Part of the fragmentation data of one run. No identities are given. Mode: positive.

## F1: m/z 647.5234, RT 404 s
  123.0030 1
  241.1933 4
  242.1983 1
  255.2123 1
  269.2285 14
  270.2327 3
  309.2674 1
  325.2615 2
  561.4801 1
  645.5003 1
  647.5230 100

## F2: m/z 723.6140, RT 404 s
  439.1952 9
  440.2027 3
  495.2612 44
  496.2644 15
  497.2677 3
  551.3259 46
  552.3293 17
  553.3315 3
  607.3907 37
  608.3940 17
  609.4012 3
  663.4554 19
  664.4593 10
  685.4376 100
  686.4416 31
  687.4487 3
  720.4056 5
  721.4037 4
  721.5598 3
  721.6010 4
  723.6123 86

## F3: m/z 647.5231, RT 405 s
  123.0046 1
  241.1937 2
  255.2117 1
  269.2286 8
  270.2321 1
  281.2263 1
  309.2633 1
  325.2573 1
  326.2638 1
  561.4771 1
  645.5044 1
  647.5234 100

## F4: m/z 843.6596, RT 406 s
  89.0148 1
  177.0812 1
  179.0768 1
  180.0503 1
  180.0735 2
  182.0874 1
  182.1623 1
  186.0845 2
  193.0552 1
  197.0531 1
  209.0586 1
  237.0903 1
  255.2106 3
  256.2168 2
  257.2176 1
  272.1092 1
  283.0959 1
  283.2450 4
  284.2495 2
  285.2550 2
  297.1104 1
  325.1217 1
  329.1477 1
  351.2699 1
  357.1568 1
  359.1667 1
  363.1805 1
  481.2512 1
  507.4293 1
  749.5477 7
  750.5625 2
  840.6783 2
  841.4305 1
  841.5498 2
  841.6332 3
  843.6581 100

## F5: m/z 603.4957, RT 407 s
  241.1957 1
  269.2293 5
  270.2339 1
  309.2630 1
  325.2592 2
  326.2613 1
  601.4780 1
  603.4962 100

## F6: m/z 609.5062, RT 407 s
  123.0030 1
  193.0589 1
  235.1106 1
  268.2418 1
  270.2336 1
  307.1383 1
  323.1325 1
  529.4051 2
  530.4089 1
  606.5126 17
  607.3553 1
  607.5223 12
  607.5871 1
  609.5062 100

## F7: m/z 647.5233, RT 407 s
  83.0161 1
  83.0411 1
  111.0766 1
  123.0031 1
  197.0511 1
  255.2092 1
  269.2307 2
  279.2135 1
  295.1326 1
  325.2560 1
  561.4906 1
  562.4832 1
  563.4938 1
  645.4332 1
  645.5063 4
  647.5238 100

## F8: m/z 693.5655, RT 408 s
  71.0353 1
  123.0028 1
  137.0243 1
  303.2185 1
  309.1557 1
  309.2672 2
  310.2623 1
  311.2782 1
  381.1764 1
  409.2378 1
  617.4567 2
  690.5498 1
  690.5927 1
  691.3627 1
  691.4856 1
  691.5742 6
  693.5671 100

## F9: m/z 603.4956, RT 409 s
  255.2095 1
  269.2288 3
  270.2324 1
  601.4854 1
  603.4954 100

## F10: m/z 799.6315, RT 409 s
  138.0558 1
  255.2117 1
  256.2138 2
  257.2150 1
  283.2453 2
  284.2492 2
  439.2210 1
  705.5273 1
  706.5157 1
  796.6756 1
  797.4575 1
  797.6166 1
  799.6305 100

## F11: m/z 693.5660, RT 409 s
  97.0196 1
  123.0030 1
  141.1319 1
  175.1030 1
  193.0576 2
  197.1969 1
  210.0547 2
  211.0705 1
  225.0500 1
  309.2668 2
  311.2773 5
  312.1383 1
  319.1482 1
  322.2922 2
  323.1360 1
  337.1483 1
  495.2545 2
  605.5125 2
  617.4568 1
  663.4683 1
  664.5009 1
  690.4542 1
  690.5603 2
  690.6207 1
  691.3294 1
  691.3695 3
  691.5681 26
  693.5665 100

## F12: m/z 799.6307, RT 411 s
  255.2128 2
  256.2154 2
  257.2198 1
  283.2462 2
  284.2480 2
  285.2524 1
  796.6675 1
  797.6075 1
  797.6604 1
  799.6307 100

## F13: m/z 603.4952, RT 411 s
  133.0506 1
  241.1939 5
  242.1967 1
  255.2116 2
  269.2283 22
  270.2307 4
  283.2474 1
  601.4755 1
  603.4954 100

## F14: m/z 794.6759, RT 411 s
  89.0146 4
  130.1235 3
  132.1023 2
  133.0503 5
  255.2114 89
  256.2156 13
  257.2218 2
  283.2455 100
  284.2482 18
  285.2513 2
  794.6747 14

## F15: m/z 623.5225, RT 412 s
  123.0043 1
  167.9723 1
  268.2450 1
  269.2440 1
  269.9167 1
  287.9309 1
  289.9217 1
  290.9086 1
  291.9205 1
  296.2755 1
  307.9394 1
  311.9316 1
  331.9392 2
  333.9333 1
  351.9504 1
  353.9440 1
  371.9580 1
  393.9651 2
  411.2982 1
  412.2996 1
  413.9659 2
  415.9630 1
  455.9788 2
  475.9861 1
  477.9816 5
  478.9716 1
  540.0016 11
  541.0053 2
  558.0175 3
  559.0198 1
  561.4858 1
  620.4517 1
  620.5276 2
  621.4138 1
  621.5083 7
  623.5223 100

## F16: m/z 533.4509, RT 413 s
  95.0407 2
  123.0049 8
  123.0417 2
  153.0585 2
  197.0518 2
  237.0872 2
  237.1254 2
  251.0248 2
  282.2622 5
  296.1393 2
  307.0941 9
  307.1386 2
  329.1565 2
  363.1587 16
  364.1656 5
  419.2116 2
  531.3791 7
  531.4395 5
  531.4822 2
  531.5156 2
  533.4498 100

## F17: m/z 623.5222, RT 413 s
  197.0526 1
  245.9152 1
  246.8962 1
  268.2449 2
  269.9178 1
  274.9137 1
  289.9281 1
  291.9240 1
  295.1385 1
  296.2764 2
  331.9392 3
  351.9482 1
  393.9628 3
  395.9547 1
  411.3058 1
  411.9740 1
  413.9651 3
  414.9505 1
  415.9634 3
  416.9628 1
  455.9808 2
  456.9794 1
  475.9878 3
  477.9832 6
  478.9816 2
  540.0041 17
  541.0092 1
  558.0159 5
  559.0134 1
  561.4872 1
  602.0232 1
  620.5373 1
  621.3494 1
  621.4152 2
  621.5076 9
  623.5223 100

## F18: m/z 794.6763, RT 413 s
  81.0244 6
  85.0558 9
  123.0059 7
  130.1234 20
  132.1026 47
  136.0740 6
  165.0509 6
  177.0809 5
  181.0546 8
  221.0936 5
  227.1782 9
  235.1064 6
  237.0845 7
  239.2156 5
  255.2103 87
  256.2127 10
  283.2449 100
  284.2496 22
  339.1638 6
  387.2172 6
  451.2601 5
  493.2627 7
  553.3732 5
  581.3643 9
  603.5167 6
  607.4064 5
  608.4020 7
  633.5187 5
  663.4619 5
  791.6089 23
  791.6938 6
  792.5605 8
  792.6470 13
  794.6669 33

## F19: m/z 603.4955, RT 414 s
  241.1924 1
  255.2111 1
  269.2281 8
  270.2325 2
  325.2581 1
  601.4743 1
  603.4956 100

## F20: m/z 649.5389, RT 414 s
  211.0734 1
  309.2647 1
  565.4817 1
  566.4858 1
  646.5263 1
  647.4220 1
  647.5589 28
  649.5389 100

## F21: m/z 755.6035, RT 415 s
  255.2116 1
  256.2150 1
  283.2450 1
  284.2477 1
  752.6331 1
  753.5735 2
  754.0668 1
  755.6048 100

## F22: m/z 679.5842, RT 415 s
  439.1959 1
  495.2608 3
  496.2616 1
  551.3237 3
  552.3371 1
  607.3921 2
  608.3943 1
  663.4531 1
  676.5508 1
  677.3721 1
  677.4800 1
  677.5670 2
  679.5850 100

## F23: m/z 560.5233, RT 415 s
  241.1951 5
  269.2284 100
  270.2326 17

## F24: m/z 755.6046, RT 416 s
  255.2116 1
  256.2146 1
  283.2452 1
  284.2486 1
  753.5701 1
  755.6046 100

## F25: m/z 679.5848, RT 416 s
  495.2600 1
  551.3278 2
  607.3914 1
  663.4583 1
  677.5710 1
  679.5852 100

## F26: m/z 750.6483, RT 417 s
  88.0676 2
  89.0147 3
  133.0499 3
  255.2117 100
  256.2160 16
  283.2455 99
  284.2486 19
  285.2552 3
  750.6450 11

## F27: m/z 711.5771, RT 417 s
  123.0023 1
  123.0423 1
  255.2075 1
  296.2791 2
  324.3146 1
  495.2632 1
  607.3896 1
  677.5725 1
  708.5393 1
  708.5880 2
  709.4936 1
  709.5706 8
  711.5772 100

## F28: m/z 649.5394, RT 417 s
  123.0032 3
  211.0659 3
  311.2775 3
  561.4830 3
  573.4232 3
  646.5055 5
  647.3378 2
  647.3893 2
  647.5571 100
  649.5396 70

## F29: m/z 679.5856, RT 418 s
  495.2599 1
  551.3276 1
  677.5666 1
  679.5858 100

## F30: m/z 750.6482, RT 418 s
  88.0672 4
  89.0154 3
  133.0496 4
  177.0833 2
  255.2114 100
  256.2139 18
  257.2220 3
  283.2460 94
  284.2505 18
  285.2558 3
  750.6394 16

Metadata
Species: Pseudo-nitzschia multistriata
MS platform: impact HD
Material: culture supernatant (exometabolome)
Extract: methanol; C18 solid phase extraction
Dataset: Pseudo-nitzschia multistriata
MassIVE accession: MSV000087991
